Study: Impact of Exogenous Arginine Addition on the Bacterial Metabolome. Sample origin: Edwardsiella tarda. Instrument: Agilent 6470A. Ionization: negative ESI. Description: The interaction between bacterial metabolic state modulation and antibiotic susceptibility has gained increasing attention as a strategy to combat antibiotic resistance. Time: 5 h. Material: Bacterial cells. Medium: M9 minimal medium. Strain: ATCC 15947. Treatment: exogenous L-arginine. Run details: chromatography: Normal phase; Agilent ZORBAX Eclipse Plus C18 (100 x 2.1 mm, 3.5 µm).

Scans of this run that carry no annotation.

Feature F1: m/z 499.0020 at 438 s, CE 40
Peak m/z | I(rel)
78.9577 | 29
123.9758 | 14
152.9946 | 60
158.9774 | 31
218.0847 | 66
218.1115 | 100
226.9668 | 24
227.1992 | 20
233.7770 | 16
241.9916 | 14
253.2188 | 17
267.2338 | 22
271.2271 | 33
314.9851 | 21
438.9830 | 27
458.9889 | 29
478.9892 | 21
499.0042 | 51

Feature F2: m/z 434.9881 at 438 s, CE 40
Peak m/z | I(rel)
78.9577 | 7
110.9842 | 5
167.0103 | 7
218.1775 | 7
267.1978 | 12
267.2325 | 100

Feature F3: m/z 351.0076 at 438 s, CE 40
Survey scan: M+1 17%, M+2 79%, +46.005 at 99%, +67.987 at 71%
Peak m/z | I(rel)
52.9466 | 16
78.9579 | 29
92.9947 | 14
96.9586 | 18
97.1317 | 16
178.9924 | 19
194.7682 | 14
206.9861 | 16
218.8014 | 100
218.8273 | 33
226.9937 | 15
243.0472 | 15
246.9988 | 20
282.9797 | 15
290.9881 | 51
306.9062 | 22
310.9944 | 33
330.9834 | 31

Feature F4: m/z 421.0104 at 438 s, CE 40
Peak m/z | I(rel)
78.9578 | 37
146.9371 | 3
148.9564 | 14
152.9949 | 54
167.0090 | 4
185.0212 | 3
216.9437 | 8
217.8393 | 24
217.8647 | 8
253.2171 | 100
284.9307 | 4
352.8513 | 4
352.9835 | 3
360.9955 | 4
380.9789 | 4
400.9895 | 6

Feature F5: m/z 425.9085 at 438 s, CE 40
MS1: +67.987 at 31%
Peak m/z | I(rel)
74.0923 | 31
78.9578 | 98
112.9843 | 70
123.0716 | 40
152.9942 | 100
221.9476 | 88
228.2058 | 55
243.1891 | 35
279.7416 | 35
417.4230 | 34

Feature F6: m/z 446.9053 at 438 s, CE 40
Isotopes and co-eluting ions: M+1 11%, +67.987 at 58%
Peak m/z | I(rel)
118.9655 | 3
146.9600 | 48
174.9552 | 100
242.9424 | 42
298.9909 | 4
310.9326 | 5
426.9875 | 6

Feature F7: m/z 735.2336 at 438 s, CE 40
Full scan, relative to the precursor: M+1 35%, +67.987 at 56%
Peak m/z | I(rel)
78.9576 | 8
112.9845 | 50
167.0112 | 21
180.9717 | 9
258.8450 | 8
295.2639 | 100
463.2822 | 39
531.2700 | 49

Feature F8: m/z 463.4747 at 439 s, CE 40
Peak m/z | I(rel)
78.9578 | 11
110.9840 | 9
167.0105 | 10
295.2642 | 100
296.2674 | 5

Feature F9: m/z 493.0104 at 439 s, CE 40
Peak m/z | I(rel)
78.9576 | 54
152.9949 | 72
196.0376 | 11
219.7484 | 22
219.7747 | 31
227.2015 | 88
228.2039 | 12
267.2328 | 87
268.2363 | 20
295.2277 | 100
295.2617 | 14
296.2303 | 16
344.9422 | 23
349.8328 | 9
392.9818 | 14
406.8823 | 11
452.9863 | 21
472.9886 | 12

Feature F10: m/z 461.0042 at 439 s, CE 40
Peak m/z | I(rel)
60.0090 | 49
111.1080 | 51
224.8055 | 81
224.8266 | 71
352.9800 | 60
380.9783 | 66
400.9861 | 89
420.9899 | 100
440.9839 | 93

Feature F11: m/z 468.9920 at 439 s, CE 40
Peak m/z | I(rel)
78.9578 | 24
112.9841 | 9
164.1037 | 6
196.0370 | 11
196.8683 | 7
236.2776 | 7
248.9628 | 8
264.9876 | 7
271.2280 | 100
272.2319 | 16
304.9990 | 10
340.9883 | 8
341.3941 | 8
388.9884 | 11
408.9916 | 7
428.9832 | 13
448.9899 | 14
468.9963 | 24

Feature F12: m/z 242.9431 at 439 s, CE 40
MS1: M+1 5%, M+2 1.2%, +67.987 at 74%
Peak m/z | I(rel)
118.9650 | 17
146.9601 | 75
174.9552 | 100

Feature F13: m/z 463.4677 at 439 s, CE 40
Peak m/z | I(rel)
78.9578 | 9
110.9840 | 7
167.0105 | 10
295.2643 | 100
296.2672 | 5

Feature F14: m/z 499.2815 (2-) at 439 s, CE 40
Peak m/z | I(rel)
78.9578 | 49
152.9946 | 100
158.9781 | 56
220.2607 | 49
220.2881 | 75
226.9651 | 42
227.2010 | 62
240.9883 | 31
253.2182 | 37
255.2329 | 43
267.2332 | 76
271.2271 | 89
281.2483 | 30
314.9832 | 26
398.9836 | 30
438.9827 | 31
458.9915 | 70
478.9966 | 77

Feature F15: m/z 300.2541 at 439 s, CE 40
Peak m/z | I(rel)
78.9577 | 13
99.9244 | 12
115.9191 | 8
116.9278 | 8
136.9309 | 18
164.9262 | 51
171.1384 | 8
174.9561 | 7
187.9412 | 16
218.1536 | 28
218.1805 | 36
231.9301 | 21
232.9837 | 7
240.9892 | 16
252.9882 | 10
260.9988 | 8
281.0048 | 10
300.2538 | 100

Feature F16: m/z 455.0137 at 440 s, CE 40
Peak m/z | I(rel)
109.9643 | 43
112.9843 | 99
145.0379 | 45
184.0954 | 42
189.1694 | 36
216.9911 | 38
227.2014 | 93
287.2223 | 47
290.9882 | 78
302.9884 | 44
414.9874 | 86
434.9916 | 100

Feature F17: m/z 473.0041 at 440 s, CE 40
Peak m/z | I(rel)
122.0554 | 15
200.8803 | 25
218.0715 | 61
218.0981 | 100
268.8694 | 33
269.2121 | 18
274.9483 | 18
276.7278 | 16
328.9854 | 16
336.8577 | 21
364.9819 | 26
392.9771 | 20
412.9852 | 32
431.2787 | 16
432.9933 | 28
452.9859 | 26

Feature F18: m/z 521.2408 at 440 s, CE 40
Peak m/z | I(rel)
78.9577 | 4
112.9845 | 100
167.0098 | 3
180.9722 | 15
218.0765 | 15
248.9603 | 41
295.2638 | 18
316.9477 | 13
463.2812 | 7
521.2439 | 7

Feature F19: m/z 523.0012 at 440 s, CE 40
Peak m/z | I(rel)
78.9579 | 42
112.9843 | 46
114.9885 | 27
152.9951 | 29
214.9925 | 21
262.7525 | 21
295.2639 | 100
296.2668 | 23
463.2831 | 34
482.9854 | 25
502.9804 | 25
523.0032 | 61

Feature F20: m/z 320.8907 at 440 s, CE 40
Peak m/z | I(rel)
78.9576 | 14
106.0641 | 8
116.9273 | 100
138.8904 | 9
152.9955 | 15
174.9554 | 15
206.8980 | 7
216.9886 | 9
219.9649 | 11
224.8042 | 12
224.8270 | 8
240.9894 | 13
252.9894 | 11
254.9853 | 12
260.9961 | 10
272.9949 | 7
280.9812 | 10
300.9908 | 27

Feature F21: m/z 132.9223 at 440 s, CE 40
Peak m/z | I(rel)
100.9321 | 4
115.9195 | 100
116.9194 | 8
117.9169 | 5
132.9222 | 11

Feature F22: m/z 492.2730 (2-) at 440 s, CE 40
Peak m/z | I(rel)
73.9547 | 4
78.9577 | 26
88.8344 | 4
90.8910 | 5
100.4123 | 4
101.1618 | 4
140.0116 | 5
152.9946 | 25
176.7724 | 4
196.0373 | 11
221.2922 | 15
227.2008 | 40
227.7918 | 5
247.4877 | 4
267.2331 | 38
295.2275 | 96
295.2608 | 7
492.2711 | 100

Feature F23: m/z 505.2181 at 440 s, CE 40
Peak m/z | I(rel)
78.9577 | 35
110.9841 | 7
135.9428 | 7
138.9704 | 6
146.9604 | 6
152.9948 | 44
164.9262 | 22
174.9552 | 11
186.9815 | 6
253.2166 | 68
267.2330 | 68
269.2123 | 100
340.9807 | 10
376.9857 | 8
404.9823 | 8
437.2306 | 57
464.9937 | 8
484.9997 | 7

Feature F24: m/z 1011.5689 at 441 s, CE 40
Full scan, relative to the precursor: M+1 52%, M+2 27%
Peak m/z | I(rel)
78.9578 | 73
96.9686 | 8
152.9947 | 100
218.8287 | 22
253.2167 | 32
267.2330 | 26
546.2821 | 16
560.3027 | 11
1011.5688 | 33

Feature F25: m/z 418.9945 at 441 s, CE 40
Peak m/z | I(rel)
74.8848 | 9
92.9945 | 8
218.1467 | 100
270.9216 | 10
338.9875 | 12
358.9887 | 17
378.9864 | 31
398.9898 | 13
418.9984 | 41

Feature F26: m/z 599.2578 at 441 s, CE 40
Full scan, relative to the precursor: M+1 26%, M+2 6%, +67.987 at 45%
Peak m/z | I(rel)
78.9578 | 11
110.9839 | 11
112.9847 | 6
167.0110 | 15
220.1704 | 12
295.2640 | 100
296.2674 | 5
463.2822 | 59
464.2873 | 4
531.2705 | 23

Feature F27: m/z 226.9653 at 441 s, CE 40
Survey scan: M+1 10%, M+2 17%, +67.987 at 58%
Peak m/z | I(rel)
70.9978 | 7
86.9926 | 12
92.9943 | 7
102.9875 | 13
114.9874 | 18
130.9823 | 79
137.1794 | 4
142.9917 | 14
158.9775 | 100
162.9981 | 12
166.9925 | 5
178.9916 | 13
186.9987 | 5
206.9863 | 10
207.0069 | 7
221.2247 | 11
221.2509 | 11

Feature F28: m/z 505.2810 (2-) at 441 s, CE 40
Peak m/z | I(rel)
78.9578 | 12
152.9948 | 31
164.9258 | 15
174.9549 | 10
219.0194 | 23
251.2004 | 6
253.2169 | 51
267.2327 | 44
269.2119 | 100
340.9829 | 8
356.9971 | 5
404.9825 | 6
424.9883 | 5
437.2302 | 55
464.9885 | 10
484.9960 | 9
505.2838 | 24
757.3503 | 6

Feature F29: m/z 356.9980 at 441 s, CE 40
Peak m/z | I(rel)
156.0217 | 10
218.1879 | 100
240.9901 | 15
266.9877 | 23
276.9904 | 12
290.9896 | 14
296.9944 | 16
316.9836 | 23
336.9919 | 32

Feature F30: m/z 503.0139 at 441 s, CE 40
Peak m/z | I(rel)
110.9840 | 8
218.1601 | 14
218.2036 | 21
224.8100 | 12
267.2324 | 100
301.3558 | 8
435.2537 | 40
482.9919 | 8

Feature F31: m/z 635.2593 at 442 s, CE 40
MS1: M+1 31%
Peak m/z | I(rel)
78.9578 | 100
106.8478 | 6
142.8949 | 6
152.9946 | 64
158.9781 | 12
169.0786 | 8
171.0050 | 35
218.7810 | 48
218.8068 | 15
407.2215 | 15
452.0443 | 8
456.4995 | 8
635.2626 | 25

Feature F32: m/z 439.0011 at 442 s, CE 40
Peak m/z | I(rel)
53.0494 | 3
78.9577 | 9
110.9841 | 5
185.0207 | 4
218.9536 | 27
269.2122 | 19
270.2148 | 44
271.2274 | 100
378.9860 | 4
398.9900 | 4
418.9974 | 8

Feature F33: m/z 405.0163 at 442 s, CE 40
Peak m/z | I(rel)
74.0533 | 19
78.9575 | 18
172.8844 | 30
200.8807 | 100
212.8836 | 19
226.0107 | 22
240.9880 | 45
260.9968 | 42
268.8688 | 57
278.9854 | 22
301.0108 | 22
308.9688 | 20
324.9936 | 26
344.0695 | 26
344.9955 | 28
364.9881 | 66
384.9886 | 52

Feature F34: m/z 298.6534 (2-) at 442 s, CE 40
Peak m/z | I(rel)
78.9576 | 46
79.9561 | 89
87.9243 | 20
94.9238 | 33
98.9545 | 33
116.9954 | 18
152.9951 | 100
179.9353 | 23
214.9904 | 15
220.2948 | 15
220.3079 | 16
224.8218 | 19
238.9936 | 29
258.9997 | 28
267.2333 | 96
268.2346 | 16
278.9830 | 97
525.8554 | 16

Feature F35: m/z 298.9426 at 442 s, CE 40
Peak m/z | I(rel)
78.9581 | 15
79.9561 | 25
94.9239 | 5
98.9546 | 9
115.9196 | 3
116.9943 | 4
152.9945 | 26
166.9916 | 5
190.9917 | 3
218.7899 | 24
218.9869 | 5
230.9849 | 3
238.9944 | 7
259.0024 | 3
267.2323 | 16
268.2365 | 4
278.9840 | 17
298.9431 | 100

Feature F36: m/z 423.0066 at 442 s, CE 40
Peak m/z | I(rel)
78.9577 | 74
86.1126 | 8
96.9688 | 7
119.9492 | 7
152.9949 | 100
219.1904 | 56
225.1878 | 7
253.2169 | 17
254.2206 | 46
255.2325 | 60
278.9856 | 17
288.2277 | 7
298.9940 | 12
314.9869 | 13
342.9767 | 10
362.9925 | 12
382.9869 | 11
402.9866 | 24

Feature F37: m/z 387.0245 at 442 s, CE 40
Peak m/z | I(rel)
86.0870 | 14
102.0551 | 38
112.9844 | 63
114.9882 | 24
116.9943 | 16
136.8932 | 34
137.0314 | 16
217.2039 | 14
218.1270 | 100
218.1544 | 72
222.9986 | 30
326.9877 | 36
338.9786 | 20
346.9888 | 26
366.9883 | 59

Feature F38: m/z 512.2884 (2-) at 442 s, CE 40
Peak m/z | I(rel)
73.4718 | 9
78.9579 | 24
97.5599 | 9
140.0870 | 9
152.9947 | 53
218.3363 | 100
253.2171 | 44
267.2329 | 59
427.6807 | 11
452.9782 | 15
492.9935 | 14

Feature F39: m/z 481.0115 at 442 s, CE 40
Peak m/z | I(rel)
69.9171 | 14
78.9580 | 15
218.1953 | 90
218.2222 | 56
251.8969 | 16
253.2171 | 48
283.2289 | 100
284.2335 | 18
285.2433 | 31
338.8047 | 15
400.9832 | 25
420.9890 | 22
440.9917 | 22
460.9938 | 18

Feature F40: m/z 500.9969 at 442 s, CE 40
Peak m/z | I(rel)
55.0299 | 26
78.9578 | 35
87.0962 | 31
152.9957 | 35
218.1649 | 34
218.2051 | 100
224.8042 | 38
290.9832 | 35
320.7500 | 33
422.3246 | 26
475.2301 | 28
500.9907 | 80

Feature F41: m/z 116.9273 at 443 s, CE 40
Peak m/z | I(rel)
99.9246 | 19
100.9246 | 3
116.9276 | 100

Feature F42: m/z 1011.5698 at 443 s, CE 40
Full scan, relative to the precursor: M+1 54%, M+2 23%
Peak m/z | I(rel)
78.9578 | 68
96.9680 | 5
140.0101 | 3
152.9947 | 100
220.8331 | 13
253.2172 | 31
267.2322 | 28
546.2819 | 19
560.3033 | 9
1011.5742 | 33

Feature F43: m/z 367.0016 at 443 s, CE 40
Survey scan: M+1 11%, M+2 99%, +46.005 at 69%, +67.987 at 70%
Peak m/z | I(rel)
57.9278 | 19
67.9417 | 19
78.9577 | 100
118.9823 | 24
178.9911 | 28
240.9884 | 27
248.8018 | 25
278.9843 | 31
306.9828 | 27
318.9843 | 29
326.9870 | 45
346.9927 | 66

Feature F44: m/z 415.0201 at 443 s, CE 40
Peak m/z | I(rel)
68.0657 | 50
78.9578 | 73
105.0576 | 45
288.9903 | 52
328.9800 | 56
374.9870 | 100
394.9858 | 90

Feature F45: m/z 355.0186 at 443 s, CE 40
Peak m/z | I(rel)
68.9947 | 30
161.1046 | 28
183.0935 | 32
190.9921 | 43
214.0889 | 29
224.8017 | 42
224.8231 | 46
231.0044 | 27
270.9775 | 34
282.0461 | 30
314.9898 | 100
334.8740 | 28
334.9920 | 68

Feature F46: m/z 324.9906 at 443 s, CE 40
Peak m/z | I(rel)
114.0484 | 16
115.9201 | 23
130.9433 | 28
183.0122 | 27
204.8899 | 18
224.7792 | 43
252.2837 | 18
256.9840 | 27
264.9900 | 58
284.9965 | 18
304.9862 | 67
324.9929 | 100

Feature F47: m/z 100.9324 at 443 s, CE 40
Peak m/z | I(rel)
57.0332 | 1
83.9293 | 1
85.9997 | 5
100.9322 | 100

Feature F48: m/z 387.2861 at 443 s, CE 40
Peak m/z | I(rel)
65.9709 | 31
102.0545 | 55
112.9843 | 79
114.9883 | 59
136.8931 | 43
167.9541 | 29
216.9886 | 34
220.7799 | 72
220.8047 | 69
239.0843 | 28
302.9850 | 34
326.9859 | 65
346.9861 | 51
366.9860 | 100

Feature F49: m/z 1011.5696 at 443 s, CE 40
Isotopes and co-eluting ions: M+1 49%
Peak m/z | I(rel)
78.9577 | 62
96.9683 | 5
152.9947 | 100
218.1291 | 20
218.1548 | 5
253.2171 | 26
267.2323 | 26
546.2840 | 18
560.2985 | 12
1011.5685 | 30

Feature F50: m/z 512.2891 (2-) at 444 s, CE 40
Peak m/z | I(rel)
78.9579 | 25
85.1257 | 13
124.6350 | 11
152.9943 | 48
182.1567 | 15
201.1545 | 12
221.4519 | 47
238.1305 | 11
240.9254 | 13
253.2180 | 71
256.5306 | 12
267.2324 | 100
340.3561 | 12
421.9457 | 14
472.9858 | 15
512.2900 | 25
656.0747 | 13
690.3790 | 14

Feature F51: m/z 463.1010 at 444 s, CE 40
Peak m/z | I(rel)
78.9578 | 11
110.9839 | 7
167.0104 | 11
295.2641 | 100

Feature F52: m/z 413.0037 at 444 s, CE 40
Peak m/z | I(rel)
127.0192 | 39
218.8398 | 50
218.8768 | 72
224.8092 | 49
240.9886 | 42
264.9913 | 47
302.9879 | 47
306.9849 | 42
312.9892 | 45
352.9853 | 66
368.4409 | 37
372.9905 | 100
392.9892 | 60
408.0720 | 42

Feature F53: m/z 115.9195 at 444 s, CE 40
Peak m/z | I(rel)
99.9246 | 35
100.9247 | 1
115.9197 | 100

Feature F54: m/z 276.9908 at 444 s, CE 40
Peak m/z | I(rel)
99.9245 | 3
121.0287 | 3
127.1116 | 8
134.0363 | 12
190.9913 | 4
192.9880 | 15
205.1590 | 100
209.0031 | 4
209.0766 | 4
212.9974 | 4
216.9893 | 5
220.9216 | 12
228.9890 | 6
233.1541 | 48
256.9843 | 9

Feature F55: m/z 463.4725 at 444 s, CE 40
Peak m/z | I(rel)
78.9578 | 10
110.9840 | 7
167.0105 | 10
295.2642 | 100
296.2675 | 5

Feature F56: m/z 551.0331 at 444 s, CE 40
Peak m/z | I(rel)
74.0699 | 22
78.9577 | 32
114.0821 | 26
127.9234 | 24
152.9950 | 32
217.8710 | 22
217.9144 | 100
217.9535 | 34
224.8036 | 38
224.8249 | 24
267.2332 | 24
274.9982 | 27
290.9820 | 29
346.9937 | 30
376.9821 | 25
470.9827 | 30
482.2866 | 36
531.4724 | 25

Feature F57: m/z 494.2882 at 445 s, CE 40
Peak m/z | I(rel)
78.9580 | 26
92.9293 | 5
112.9844 | 20
140.0674 | 6
152.9945 | 9
183.1370 | 8
196.0374 | 10
214.0472 | 6
220.1245 | 18
220.1504 | 16
222.9613 | 8
267.2329 | 10
279.2326 | 10
280.1501 | 6
297.2431 | 100
472.0996 | 7
474.1575 | 6
494.2918 | 59

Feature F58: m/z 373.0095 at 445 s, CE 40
Peak m/z | I(rel)
146.9604 | 35
172.9577 | 14
174.9554 | 39
219.2491 | 100
228.9889 | 34
248.9961 | 30
264.9889 | 18
266.9875 | 16
292.9822 | 17
304.9149 | 42
332.7527 | 13
352.9882 | 41
357.0124 | 15

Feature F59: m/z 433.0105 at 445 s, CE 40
Peak m/z | I(rel)
123.0199 | 18
157.1907 | 20
219.9144 | 58
219.9418 | 62
284.9434 | 23
284.9723 | 100
285.1639 | 17
288.9913 | 23
312.9949 | 18
352.9883 | 34
372.9919 | 20
377.6966 | 20
392.9953 | 20
412.9958 | 27

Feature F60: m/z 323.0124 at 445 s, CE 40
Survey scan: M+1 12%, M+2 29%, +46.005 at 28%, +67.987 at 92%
Peak m/z | I(rel)
72.9486 | 23
77.9572 | 21
113.1445 | 29
135.0446 | 33
178.9926 | 51
190.9937 | 30
198.9981 | 59
212.9241 | 23
216.9886 | 46
219.0063 | 39
219.9264 | 35
224.7973 | 44
224.8195 | 40
255.1992 | 24
262.9928 | 39
282.9781 | 32
302.9877 | 100

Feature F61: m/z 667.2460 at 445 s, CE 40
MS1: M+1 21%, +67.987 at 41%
Peak m/z | I(rel)
78.9577 | 15
112.9841 | 29
120.8416 | 6
121.9934 | 6
136.0790 | 5
167.0101 | 18
211.9642 | 6
295.2641 | 100
463.2835 | 62
531.2665 | 34
581.7743 | 6

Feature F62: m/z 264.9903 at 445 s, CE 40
Peak m/z | I(rel)
61.9872 | 9
78.9578 | 15
79.9561 | 29
94.9795 | 23
96.9587 | 36
112.9844 | 25
113.9249 | 9
115.9197 | 15
128.9486 | 6
159.0802 | 16
176.9949 | 8
178.9914 | 19
196.8690 | 11
204.9903 | 10
216.9887 | 41
224.9966 | 8
244.9819 | 47
264.9876 | 100

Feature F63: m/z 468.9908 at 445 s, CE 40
Peak m/z | I(rel)
94.0922 | 25
112.9845 | 66
264.9902 | 27
271.2278 | 100
278.9875 | 28
305.0021 | 27
408.9909 | 45
443.7962 | 23
449.0015 | 43

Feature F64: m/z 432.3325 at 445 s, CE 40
Peak m/z | I(rel)
61.9189 | 42
114.8871 | 38
236.9901 | 46
268.9454 | 66
284.9753 | 100
352.9828 | 56
357.3609 | 56
371.9866 | 40

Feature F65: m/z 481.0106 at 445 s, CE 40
Peak m/z | I(rel)
78.9577 | 41
152.9934 | 16
224.8000 | 23
224.8219 | 18
253.2162 | 50
283.2270 | 100
284.2297 | 18
285.2438 | 21
300.0797 | 17
415.4678 | 16
420.9928 | 23
460.9917 | 32

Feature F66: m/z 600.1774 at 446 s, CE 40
Peak m/z | I(rel)
78.9575 | 18
110.0089 | 8
112.9847 | 19
161.0480 | 7
199.1696 | 100
202.8186 | 8
218.2023 | 35
218.2292 | 50
224.0488 | 8
267.2326 | 11
295.2628 | 16
296.2675 | 60
396.2155 | 55
464.2029 | 21
464.2879 | 55
532.2736 | 20

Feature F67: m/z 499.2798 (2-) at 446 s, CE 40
Peak m/z | I(rel)
78.9573 | 18
152.9951 | 70
158.9774 | 47
164.9267 | 14
219.0122 | 100
226.9660 | 24
227.2005 | 61
253.2180 | 37
255.2335 | 36
267.2326 | 36
290.9866 | 16
303.4406 | 13
310.9917 | 14
326.2822 | 14
438.9944 | 19
458.9854 | 29
478.9961 | 24
499.2805 | 45

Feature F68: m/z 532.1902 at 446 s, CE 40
Peak m/z | I(rel)
78.9578 | 21
110.9839 | 10
167.0102 | 11
168.0136 | 3
199.1696 | 70
267.2332 | 14
295.2635 | 33
296.2671 | 100
396.2160 | 33
403.2957 | 3
464.2056 | 9
464.2846 | 77
475.2344 | 3

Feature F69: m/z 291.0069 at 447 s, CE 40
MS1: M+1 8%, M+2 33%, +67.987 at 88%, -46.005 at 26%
Peak m/z | I(rel)
86.9853 | 34
87.0075 | 23
112.9842 | 100
116.9941 | 37
147.9041 | 23
152.9945 | 28
154.9721 | 25
166.9909 | 74
186.9979 | 81
202.9915 | 59
204.9878 | 61
207.0048 | 69
223.0192 | 43
240.9878 | 39
250.9929 | 87
258.7331 | 25
270.9778 | 46
271.0056 | 39

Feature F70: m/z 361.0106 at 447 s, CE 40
Peak m/z | I(rel)
89.0236 | 55
103.0146 | 31
118.9406 | 78
157.0110 | 37
163.8192 | 31
168.0367 | 28
191.0213 | 31
198.9975 | 34
221.1552 | 44
252.9885 | 54
272.9945 | 49
280.9844 | 42
290.9868 | 53
293.1741 | 43
300.9907 | 99
320.9967 | 73
340.9875 | 100

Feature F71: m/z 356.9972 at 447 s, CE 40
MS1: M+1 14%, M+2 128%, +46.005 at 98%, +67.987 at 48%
Peak m/z | I(rel)
78.9578 | 13
112.9837 | 12
218.9773 | 100
248.2378 | 12
266.9873 | 18
268.9831 | 15
276.9890 | 12
288.9899 | 14
290.9848 | 19
316.9854 | 40
330.0906 | 11
336.9927 | 21
340.0261 | 12
356.9985 | 57

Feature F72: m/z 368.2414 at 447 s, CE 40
Peak m/z | I(rel)
67.9576 | 6
164.9264 | 24
300.2541 | 100
368.2407 | 28

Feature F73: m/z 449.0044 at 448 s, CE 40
Peak m/z | I(rel)
52.0314 | 24
78.9577 | 41
135.8953 | 23
152.9952 | 40
228.9866 | 23
240.9897 | 29
253.2184 | 48
268.9430 | 36
281.2136 | 57
281.2486 | 100
320.9764 | 29
358.9901 | 27
408.9916 | 40

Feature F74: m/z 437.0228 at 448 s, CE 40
Peak m/z | I(rel)
78.9578 | 12
110.9841 | 9
155.1058 | 3
164.9257 | 4
167.0105 | 10
171.1019 | 5
218.1703 | 7
251.2016 | 8
268.2364 | 7
269.2121 | 100
270.2157 | 3
346.9198 | 12
